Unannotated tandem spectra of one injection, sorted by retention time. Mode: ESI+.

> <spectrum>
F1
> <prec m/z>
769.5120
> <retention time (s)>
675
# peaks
226.952  100
769.508  79
767.529  55
566.895  49
635.391  45
634.879  42
767.998  41
766.491  39
687.517  38
702.860  35
430.908  34
661.439  29
731.079  29
731.984  29

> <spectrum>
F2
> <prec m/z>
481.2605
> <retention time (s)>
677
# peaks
481.261  100
441.298  17
479.329  12
478.783  11
479.257  11
478.247  10
226.947  9
449.248  9
401.360  9
276.156  8
284.181  8
446.792  8
289.144  7
243.958  7

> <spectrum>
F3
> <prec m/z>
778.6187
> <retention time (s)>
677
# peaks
778.618  100
762.617  27
514.371  27
515.368  25
500.394  23
236.150  20
775.887  20
501.393  16
688.543  16
777.003  16
774.885  15
494.576  14
498.396  13
775.461  13

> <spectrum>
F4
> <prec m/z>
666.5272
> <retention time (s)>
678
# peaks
666.528  100
663.432  8
648.493  5
499.910  5
226.948  5
664.545  5
352.246  4
101.058  4
337.239  4
652.528  4
561.354  4
219.010  4
357.671  3
592.534  3

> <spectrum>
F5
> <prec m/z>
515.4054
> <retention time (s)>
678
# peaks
515.406  100
512.519  43
513.521  35
485.294  9
227.166  8
512.823  8
347.087  8
243.942  7
176.928  7
226.950  7
336.790  7
425.776  7
220.139  7
313.140  6

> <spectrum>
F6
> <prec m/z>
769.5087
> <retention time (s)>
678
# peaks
226.952  100
498.900  98
766.550  90
702.862  87
634.879  66
430.908  64
362.929  58
719.455  58
767.590  53
325.060  50
739.477  48
767.518  48
598.367  46
90.888  43

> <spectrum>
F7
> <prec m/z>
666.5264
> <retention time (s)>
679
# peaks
666.527  100
362.924  22
226.950  15
663.461  11
663.412  8
664.440  7
645.405  7
608.998  6
663.354  6
395.339  6
663.915  6
568.858  6
622.445  6
292.195  6

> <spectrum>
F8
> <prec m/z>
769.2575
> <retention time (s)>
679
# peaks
226.950  100
766.627  63
362.923  60
158.963  57
766.603  48
498.905  45
430.918  41
265.964  39
749.519  35
767.704  31
767.487  30
733.459  30
766.535  29
702.881  26

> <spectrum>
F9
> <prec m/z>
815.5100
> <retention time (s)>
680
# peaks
815.511  100
651.532  9
645.339  8
223.138  8
419.296  8
795.543  8
742.484  8
813.449  8
380.285  7
446.893  7
489.309  7
597.413  7
794.522  7
434.166  7

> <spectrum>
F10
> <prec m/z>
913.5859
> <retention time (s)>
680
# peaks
494.565  100
913.585  47
495.571  28
226.949  18
657.358  14
911.438  13
469.328  11
910.741  10
659.364  10
261.129  9
359.235  9
455.258  8
505.334  8
730.349  8

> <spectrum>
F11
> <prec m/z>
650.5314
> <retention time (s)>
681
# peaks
650.533  100
226.953  6
354.247  5
648.433  4
648.713  4
399.290  4
257.103  3
322.214  3
447.909  3
508.487  3
638.920  3
130.991  3
264.120  3
177.119  3

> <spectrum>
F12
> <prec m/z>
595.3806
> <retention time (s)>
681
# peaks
595.382  100
592.481  22
525.283  15
538.596  11
593.457  10
593.406  10
526.293  10
388.852  9
550.591  9
529.299  9
592.403  9
226.946  8
297.088  8
456.838  8

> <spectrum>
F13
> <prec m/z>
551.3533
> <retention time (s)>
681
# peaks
551.353  100
481.256  28
549.511  18
503.237  13
127.042  12
166.087  12
133.091  11
142.947  11
549.829  11
549.351  10
366.396  10
540.818  10
549.298  10
268.309  10

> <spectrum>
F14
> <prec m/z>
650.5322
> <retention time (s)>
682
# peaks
650.532  100
647.488  8
648.417  6
648.515  6
226.947  6
294.245  4
647.381  4
275.109  3
647.428  3
635.496  3
242.921  3
271.083  3
210.044  3
302.934  3

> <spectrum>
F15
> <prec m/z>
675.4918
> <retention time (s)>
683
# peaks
675.497  100
672.514  45
588.460  38
673.519  28
606.503  26
358.236  23
673.378  21
421.266  17
164.920  17
129.987  15
609.375  15
359.231  14
513.340  13
672.405  13

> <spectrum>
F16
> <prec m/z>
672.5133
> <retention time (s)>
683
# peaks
672.514  100
358.237  62
435.283  49
669.516  40
359.271  34
669.329  31
670.499  29
401.941  27
604.482  26
607.505  25
348.247  25
588.468  25
606.510  25
670.479  25

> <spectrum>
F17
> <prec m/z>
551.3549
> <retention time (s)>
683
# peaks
551.356  100
549.511  57
549.335  30
481.261  27
254.288  20
184.129  18
549.365  18
548.578  17
138.131  14
271.154  14
548.426  13
194.996  12
479.457  12
464.515  12

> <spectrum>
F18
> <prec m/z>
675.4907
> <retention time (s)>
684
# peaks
675.492  100
348.250  15
588.454  12
435.281  12
128.032  8
589.464  7
673.390  7
436.285  7
606.514  7
673.485  6
358.227  5
226.947  5
673.795  5
114.056  5

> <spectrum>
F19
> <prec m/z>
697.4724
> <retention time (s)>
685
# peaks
697.473  100
427.253  16
668.464  15
667.460  12
694.493  10
226.953  9
428.266  8
695.481  8
695.966  8
284.198  8
312.225  7
158.965  7
566.889  7
285.176  6

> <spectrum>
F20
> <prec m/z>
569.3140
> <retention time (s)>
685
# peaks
569.314  100
226.950  25
362.925  22
522.558  18
158.964  12
286.238  11
283.323  10
566.474  9
566.381  9
431.940  9
363.930  8
524.398  8
560.823  8
567.230  8

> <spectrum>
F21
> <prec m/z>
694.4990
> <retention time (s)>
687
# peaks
694.500  100
312.288  22
427.257  17
667.460  16
457.270  14
680.528  12
692.490  12
691.786  12
395.264  11
653.408  11
215.137  10
626.888  10
671.440  10
520.399  10

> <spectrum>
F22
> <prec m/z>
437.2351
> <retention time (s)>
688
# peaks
437.235  100
435.287  7
394.398  6
184.885  5
435.213  5
320.871  5
371.160  4
406.212  4
435.181  4
151.073  4
196.139  4
149.023  4
236.126  4
201.045  4

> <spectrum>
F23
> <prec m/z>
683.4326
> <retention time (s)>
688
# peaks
683.435  100
226.947  14
613.341  11
240.162  7
680.723  7
379.176  7
440.246  6
680.458  6
207.025  6
681.450  6
287.200  6
451.238  6
483.279  6
590.773  6

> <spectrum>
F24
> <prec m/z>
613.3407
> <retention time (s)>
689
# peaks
613.337  100
355.066  13
226.952  12
611.375  12
513.250  10
282.239  9
407.950  9
129.982  8
283.321  8
309.332  8
610.362  8
165.014  8
520.576  8
610.550  8

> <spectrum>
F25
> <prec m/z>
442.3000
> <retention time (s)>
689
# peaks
442.300  100
361.320  41
439.238  36
294.947  36
440.242  34
259.114  33
257.135  32
326.285  32
304.960  31
440.475  30
269.189  29
275.106  29
317.175  28
343.314  28

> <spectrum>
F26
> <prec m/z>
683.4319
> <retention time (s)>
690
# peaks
683.437  100
680.464  11
613.337  11
681.451  9
415.336  9
605.413  9
681.468  9
681.533  9
133.098  8
679.470  8
344.120  8
680.553  8
598.429  7
208.133  7

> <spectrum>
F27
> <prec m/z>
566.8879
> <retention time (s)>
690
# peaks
226.952  100
430.917  57
158.964  54
362.927  54
522.561  46
294.940  44
564.552  30
523.566  26
564.639  20
552.459  17
502.303  16
496.885  16
533.865  16
548.318  15

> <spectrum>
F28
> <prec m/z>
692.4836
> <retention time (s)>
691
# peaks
692.484  100
690.780  23
226.954  18
547.364  12
379.245  12
395.182  11
689.370  11
690.366  11
469.927  11
446.792  11
185.119  10
653.395  10
416.240  10
410.769  10

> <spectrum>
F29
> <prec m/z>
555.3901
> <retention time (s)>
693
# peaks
555.391  100
552.363  31
553.360  25
552.599  22
553.285  19
553.615  14
552.549  12
464.523  11
552.493  9
347.243  9
265.966  9
211.205  8
257.310  8
262.250  8

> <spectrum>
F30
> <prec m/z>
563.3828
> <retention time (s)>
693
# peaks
563.383  100
226.954  38
362.930  36
561.400  30
430.915  22
561.251  19
158.966  15
560.509  13
522.563  11
525.415  11
294.940  11
182.905  10
294.165  10
319.148  10

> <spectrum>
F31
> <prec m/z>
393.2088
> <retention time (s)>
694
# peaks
393.209  100
391.191  6
158.962  6
130.156  5
226.954  5
257.042  4
131.169  3
224.791  3
373.258  3
156.137  3
227.142  3
391.165  3
198.188  3
343.931  3

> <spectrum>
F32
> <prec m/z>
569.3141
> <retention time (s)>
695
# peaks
569.316  100
226.952  41
430.915  26
362.928  25
158.963  19
129.987  16
566.318  11
522.556  10
432.918  10
566.880  9
254.284  9
567.406  9
330.298  9
524.564  9

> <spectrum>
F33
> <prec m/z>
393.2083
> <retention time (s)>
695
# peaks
393.210  100
226.955  5
158.963  4
391.202  3
167.032  2
390.175  2
124.922  2
200.960  2
341.147  2
140.108  2
149.026  2
156.060  2
391.279  2
391.122  2

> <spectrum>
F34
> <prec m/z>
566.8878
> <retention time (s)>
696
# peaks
226.951  100
362.925  63
430.914  57
565.386  52
294.939  44
564.388  30
158.962  28
563.391  27
564.493  24
282.312  23
363.931  21
563.348  18
415.157  17
563.547  16

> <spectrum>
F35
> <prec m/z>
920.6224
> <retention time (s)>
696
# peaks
787.841  100
920.621  87
226.949  85
725.795  80
309.232  76
918.488  76
661.804  69
917.570  67
494.578  65
710.090  65
500.890  64
615.177  64
377.979  63
690.865  61

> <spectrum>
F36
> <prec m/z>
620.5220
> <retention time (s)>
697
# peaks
620.522  100
618.430  7
617.497  7
362.917  5
206.167  5
158.971  5
254.284  4
420.890  4
430.913  4
286.275  4
554.383  4
287.110  4
589.858  4
90.943  4

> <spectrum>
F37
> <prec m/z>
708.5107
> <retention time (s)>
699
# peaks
495.264  100
708.509  90
663.452  77
551.326  61
664.454  52
439.201  44
496.268  34
607.384  32
552.328  17
665.459  10
608.385  9
440.212  9
681.480  9
706.452  7

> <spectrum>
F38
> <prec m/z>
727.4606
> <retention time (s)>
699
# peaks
685.435  100
686.436  67
727.462  17
687.441  15
688.442  4
725.580  3
208.135  2
725.654  2
317.217  2
427.317  2
556.081  2
255.156  2
306.163  1
685.697  1

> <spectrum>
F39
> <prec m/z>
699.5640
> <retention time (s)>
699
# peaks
699.566  100
401.313  70
226.950  29
430.912  29
158.964  21
697.430  18
402.316  18
696.610  17
362.925  15
696.716  14
498.893  13
696.205  12
697.541  12
90.975  11

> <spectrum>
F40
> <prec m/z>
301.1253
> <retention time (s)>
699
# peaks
301.124  100
178.108  8
162.914  7
233.077  7
299.369  7
283.192  7
299.190  7
245.115  6
184.888  6
299.108  6
299.073  6
243.159  6
258.278  6
133.089  5

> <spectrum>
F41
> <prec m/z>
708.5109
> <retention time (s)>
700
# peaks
495.266  100
708.512  81
663.454  64
551.329  43
664.458  32
496.269  28
439.204  27
607.390  20
552.332  19
608.390  9
440.205  8
497.272  7
665.461  6
553.331  5

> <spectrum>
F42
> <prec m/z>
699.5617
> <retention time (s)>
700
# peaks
699.565  100
401.313  66
226.951  46
430.918  37
402.316  23
566.883  18
498.898  16
697.447  15
294.947  13
665.445  12
696.539  12
696.617  12
697.628  11
458.287  9

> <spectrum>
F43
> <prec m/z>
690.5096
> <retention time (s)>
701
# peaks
686.437  100
687.443  95
688.446  44
690.512  37
435.286  22
495.262  16
663.448  14
602.477  11
671.502  9
551.324  8
687.959  6
373.231  6
128.033  5
446.777  5

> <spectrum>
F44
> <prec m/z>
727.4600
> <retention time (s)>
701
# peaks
685.436  100
686.440  39
687.443  10
727.461  5
688.446  2
725.581  1

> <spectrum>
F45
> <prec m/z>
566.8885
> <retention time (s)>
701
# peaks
226.949  100
362.926  89
430.912  41
294.935  30
158.965  27
565.374  25
565.327  21
265.965  17
564.350  16
431.911  15
363.929  14
564.541  13
564.661  13
564.606  12

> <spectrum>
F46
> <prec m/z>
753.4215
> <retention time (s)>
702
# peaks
685.431  100
686.434  62
94.065  35
687.443  32
419.250  22
751.489  16
514.371  14
750.522  14
640.433  11
723.501  11
345.228  10
454.299  10
692.468  10
424.778  10

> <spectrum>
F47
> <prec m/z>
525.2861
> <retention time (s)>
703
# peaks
525.288  100
523.593  46
522.596  44
271.305  11
522.322  9
523.379  9
271.332  7
523.226  6
253.876  6
327.216  6
503.440  6
301.124  6
438.793  6
250.882  6

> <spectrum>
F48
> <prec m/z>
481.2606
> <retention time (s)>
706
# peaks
481.261  100
441.294  19
442.298  11
479.437  8
175.953  7
285.027  7
413.266  7
217.927  7
315.133  7
437.011  7
275.172  7
414.266  7
421.103  7
287.074  7

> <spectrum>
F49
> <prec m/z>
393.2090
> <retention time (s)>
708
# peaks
393.210  100
158.963  10
226.951  5
264.712  5
390.239  5
391.183  5
221.977  4
325.055  4
173.074  4
200.895  4
305.158  4
327.138  4
333.140  4

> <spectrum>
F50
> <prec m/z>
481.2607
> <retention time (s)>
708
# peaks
481.263  100
441.295  22
461.274  7
442.306  6
192.991  6
345.894  6
479.245  6
466.367  6
479.302  6
441.131  6
478.418  5
171.030  5
478.522  5
133.084  5

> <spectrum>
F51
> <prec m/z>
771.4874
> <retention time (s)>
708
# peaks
771.485  100
226.952  59
108.081  56
430.912  35
566.884  29
498.904  18
362.923  17
769.476  12
702.883  11
186.103  10
158.963  10
391.264  10
768.446  10
758.498  9

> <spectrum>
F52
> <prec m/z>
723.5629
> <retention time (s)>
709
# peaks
723.565  100
685.434  74
686.441  28
441.307  22
721.978  19
428.329  10
720.815  10
427.328  9
721.730  9
581.354  9
681.475  9
719.822  8
687.447  7
442.317  7

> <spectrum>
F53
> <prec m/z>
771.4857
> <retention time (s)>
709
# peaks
771.487  100
226.952  50
430.920  36
362.921  25
498.900  21
108.080  20
768.608  15
158.963  15
703.468  12
469.927  10
769.659  10
769.511  9
702.459  9
757.507  9

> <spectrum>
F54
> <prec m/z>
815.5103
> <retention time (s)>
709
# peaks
815.513  100
226.949  21
680.448  20
812.558  13
362.922  13
692.981  13
634.877  12
813.720  12
716.480  11
798.280  11
811.317  11
511.277  11
793.031  10
812.928  10

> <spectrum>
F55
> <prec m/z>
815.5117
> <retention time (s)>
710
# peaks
815.513  100
226.951  29
811.467  14
362.925  13
150.129  13
494.579  11
813.471  10
813.120  10
769.511  10
777.015  9
650.400  9
813.525  9
795.291  9
291.230  9

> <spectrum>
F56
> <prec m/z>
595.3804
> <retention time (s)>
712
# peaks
595.380  100
226.953  24
526.293  13
254.276  12
593.475  11
527.314  10
284.292  9
430.921  9
525.289  9
158.060  8
158.966  8
593.286  8
421.148  7
512.218  7

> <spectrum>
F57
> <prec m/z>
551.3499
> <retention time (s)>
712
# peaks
508.546  100
551.354  72
509.551  36
481.260  17
284.299  15
549.341  11
256.264  10
281.046  7
549.519  7
282.310  7
372.858  7
482.251  7
309.124  6
481.304  6

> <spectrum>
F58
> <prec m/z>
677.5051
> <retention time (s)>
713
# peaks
677.507  100
590.478  24
435.280  18
591.477  18
348.256  16
675.455  12
659.499  11
592.490  11
436.285  10
660.502  9
629.527  8
284.255  7
659.175  7
659.443  7

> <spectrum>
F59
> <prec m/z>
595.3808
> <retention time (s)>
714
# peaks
595.382  100
530.544  12
525.284  11
550.595  11
254.282  10
526.287  9
226.948  8
294.934  8
592.637  8
486.997  8
310.136  7
592.414  7
507.576  7
158.973  7

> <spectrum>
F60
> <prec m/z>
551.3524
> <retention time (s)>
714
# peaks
508.546  100
509.549  39
551.356  33
481.259  10
549.515  9
256.260  7
482.256  4
548.466  4
492.548  4
548.565  4
293.159  3
469.200  3
254.299  3
283.317  3

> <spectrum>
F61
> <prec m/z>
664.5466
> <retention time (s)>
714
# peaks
664.548  100
662.447  12
661.573  11
226.949  10
661.503  9
362.942  9
313.176  7
607.418  7
534.330  6
430.916  6
158.960  6
419.296  6
311.287  6
362.195  6

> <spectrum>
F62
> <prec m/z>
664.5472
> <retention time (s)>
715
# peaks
664.549  100
362.927  9
226.951  8
662.437  8
661.377  7
158.964  4
661.585  4
662.578  4
525.300  3
661.471  3
399.247  3
662.357  3
265.970  3
430.912  3

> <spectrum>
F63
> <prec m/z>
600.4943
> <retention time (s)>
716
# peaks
600.492  100
226.951  18
362.928  16
319.223  9
430.920  8
595.390  7
236.115  6
158.963  6
598.291  6
596.384  6
597.646  6
294.948  6
469.918  6
320.228  5

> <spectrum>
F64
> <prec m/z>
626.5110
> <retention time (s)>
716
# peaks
626.510  100
122.096  34
344.252  27
623.705  25
282.278  20
624.654  19
158.965  19
623.373  18
282.315  17
578.519  13
292.273  13
65.987  12
493.540  12
606.407  12

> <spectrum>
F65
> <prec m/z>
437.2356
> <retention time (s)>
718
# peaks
437.234  100
434.288  6
167.034  5
435.213  4
53.008  3
149.025  3
435.294  3
314.257  3
277.696  3
434.751  3
399.209  3
141.167  3
301.178  3
321.863  3

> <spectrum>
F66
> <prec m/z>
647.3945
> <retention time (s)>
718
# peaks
647.395  100
645.508  19
644.575  14
619.398  12
461.224  12
129.986  11
536.295  11
534.264  10
236.115  10
373.275  9
535.267  9
137.112  8
106.968  7
645.394  7

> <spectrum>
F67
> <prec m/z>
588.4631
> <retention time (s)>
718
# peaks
588.463  100
347.260  22
525.285  15
586.537  13
159.965  13
208.144  11
460.944  11
586.585  10
527.317  9
107.965  9
283.275  9
298.935  9
347.101  8
499.918  8

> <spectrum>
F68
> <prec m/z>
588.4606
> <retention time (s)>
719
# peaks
588.463  100
586.470  6
586.526  5
585.363  4
226.954  4
585.521  4
347.269  3
585.446  3
273.918  3
184.889  3
173.082  3
525.310  3
334.236  3
554.870  3

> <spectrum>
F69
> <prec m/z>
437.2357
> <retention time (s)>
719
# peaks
437.232  100
149.025  10
396.680  8
435.229  8
398.406  7
304.963  6
304.893  6
166.091  6
327.061  5
417.320  5
423.949  5
172.116  5
217.117  5
301.165  5

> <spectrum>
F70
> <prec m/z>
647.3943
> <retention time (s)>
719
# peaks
647.393  100
362.924  16
534.259  16
533.251  16
645.516  15
447.903  11
213.071  9
535.263  9
447.221  8
379.303  7
388.309  7
363.217  7
579.865  7
249.271  7

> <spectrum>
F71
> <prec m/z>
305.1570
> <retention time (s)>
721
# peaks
305.157  100
303.114  10
276.827  5
129.991  4
237.142  4
303.140  3

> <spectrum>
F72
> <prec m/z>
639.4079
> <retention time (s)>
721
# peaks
639.404  100
637.400  18
226.948  15
569.308  9
420.894  6
257.306  6
500.933  6
396.184  6
571.321  6
119.086  6
272.165  6
227.958  6
439.873  5
498.895  5

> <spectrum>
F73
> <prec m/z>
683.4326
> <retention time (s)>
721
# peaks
683.432  100
607.384  9
226.946  8
681.527  8
613.332  6
158.964  6
681.366  6
681.440  6
193.165  6
422.267  5
666.603  5
403.328  5
439.191  5
364.183  5

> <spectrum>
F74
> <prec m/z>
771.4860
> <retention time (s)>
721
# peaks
771.482  100
226.951  73
430.913  32
498.899  30
158.963  23
362.924  23
566.891  18
265.962  13
469.920  13
769.567  13
769.479  13
160.991  12
300.978  12
769.616  12

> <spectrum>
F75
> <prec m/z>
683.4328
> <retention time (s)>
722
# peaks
683.430  100
375.363  10
681.234  9
681.423  9
681.569  9
272.838  9
429.281  9
142.937  8
226.953  8
613.340  8
245.099  8
271.151  8
437.767  8
661.039  8

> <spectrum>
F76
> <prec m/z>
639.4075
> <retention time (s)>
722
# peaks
639.407  100
569.314  11
265.959  9
637.407  8
387.298  8
226.954  7
637.512  7
395.188  7
419.144  6
636.876  6
140.091  6
95.085  6
362.925  6
151.965  6

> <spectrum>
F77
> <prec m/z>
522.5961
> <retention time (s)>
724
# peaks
522.590  100
520.582  28
320.865  12
504.310  11
456.277  10
158.962  9
126.090  9
184.907  9
238.253  9
464.296  9
438.238  9
248.131  9
486.280  8
178.110  8

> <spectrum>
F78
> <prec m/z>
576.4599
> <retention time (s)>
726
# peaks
576.458  100
226.950  12
334.237  10
337.170  10
573.844  10
199.063  9
460.274  9
492.548  9
318.161  8
574.557  8
461.252  8
254.284  8
441.750  7
572.518  7

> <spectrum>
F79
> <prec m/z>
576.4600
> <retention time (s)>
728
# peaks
576.460  100
574.418  10
573.331  10
573.476  9
574.401  8
574.522  8
574.483  6
226.950  5
441.294  5
573.440  5
551.973  5
572.555  4
207.089  4
336.940  4

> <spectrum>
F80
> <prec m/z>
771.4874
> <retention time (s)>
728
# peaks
226.951  100
771.487  86
362.927  30
498.902  27
430.915  25
566.891  22
634.877  20
769.813  12
769.743  11
635.437  11
709.478  10
499.901  10
768.645  10
183.101  10

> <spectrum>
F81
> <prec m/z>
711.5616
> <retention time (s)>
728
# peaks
711.563  100
415.326  49
90.975  25
362.933  18
495.270  18
294.937  18
226.953  15
330.211  15
668.399  14
708.500  14
663.462  13
397.919  13
664.454  13
680.701  13

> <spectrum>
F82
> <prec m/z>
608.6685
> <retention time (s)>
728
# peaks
608.669  100
282.315  56
520.589  44
226.953  32
606.425  28
401.920  19
605.419  19
606.522  18
370.224  15
308.340  14
336.931  14
605.374  14
492.842  14
565.560  14

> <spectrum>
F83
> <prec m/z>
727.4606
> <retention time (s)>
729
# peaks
727.465  100
685.429  54
658.373  17
724.601  15
226.954  12
687.453  11
725.509  10
724.677  10
456.359  9
686.436  9
714.244  8
139.078  8
507.602  8
710.722  8

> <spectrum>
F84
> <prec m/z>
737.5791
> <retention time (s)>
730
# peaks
737.580  100
441.344  51
362.924  45
226.952  43
158.961  30
430.912  23
735.463  20
667.414  18
455.324  18
537.915  17
735.518  17
270.981  16
265.966  16
722.260  16

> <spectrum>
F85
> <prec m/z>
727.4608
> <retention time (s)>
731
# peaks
727.459  100
686.437  28
685.438  15
657.359  13
725.490  11
226.948  11
723.489  10
679.340  9
723.529  9
724.510  9
724.850  8
710.640  8
221.141  8
687.442  8

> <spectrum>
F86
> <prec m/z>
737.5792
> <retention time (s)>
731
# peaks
737.579  100
441.345  23
430.911  22
455.325  21
226.950  16
158.962  12
456.326  11
442.347  8
735.464  7
733.462  7
735.769  7
215.814  6
722.221  6
409.202  6

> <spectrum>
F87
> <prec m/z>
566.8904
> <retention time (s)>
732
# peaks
226.949  100
362.926  58
430.915  57
158.964  39
294.937  27
565.325  25
564.538  17
536.571  17
564.599  16
522.550  16
529.313  16
282.313  14
523.560  12
333.230  12

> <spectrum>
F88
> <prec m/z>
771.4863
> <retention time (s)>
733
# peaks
771.480  100
226.951  91
566.884  31
430.908  27
227.950  22
498.900  21
362.923  17
634.867  16
769.494  13
567.890  12
158.961  12
768.622  12
701.369  11
767.525  10

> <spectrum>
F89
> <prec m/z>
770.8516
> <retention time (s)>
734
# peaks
226.952  100
158.963  55
430.912  42
566.891  37
294.932  29
362.924  26
634.877  26
498.901  24
637.403  20
701.399  20
606.419  18
768.546  18
768.724  17
598.432  16

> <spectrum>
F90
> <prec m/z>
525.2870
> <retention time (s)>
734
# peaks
525.286  100
522.596  71
523.598  33
184.889  20
188.101  11
455.312  11
455.277  10
522.352  10
158.083  10
294.147  10
522.311  9
469.202  9
456.298  9
357.121  8

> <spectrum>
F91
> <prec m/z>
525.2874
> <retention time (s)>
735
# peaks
525.287  100
522.592  87
523.602  35
388.840  13
254.284  12
522.511  12
523.275  9
270.287  9
271.142  8
454.507  7
490.829  7
282.315  7
284.302  7
373.365  7

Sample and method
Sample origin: Cyanobacteria
Instrument: maXis
Preparation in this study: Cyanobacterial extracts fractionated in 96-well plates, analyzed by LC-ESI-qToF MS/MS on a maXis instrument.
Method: LC-ESI-qToF MS/MS, maXis
Data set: Cyanobacteria
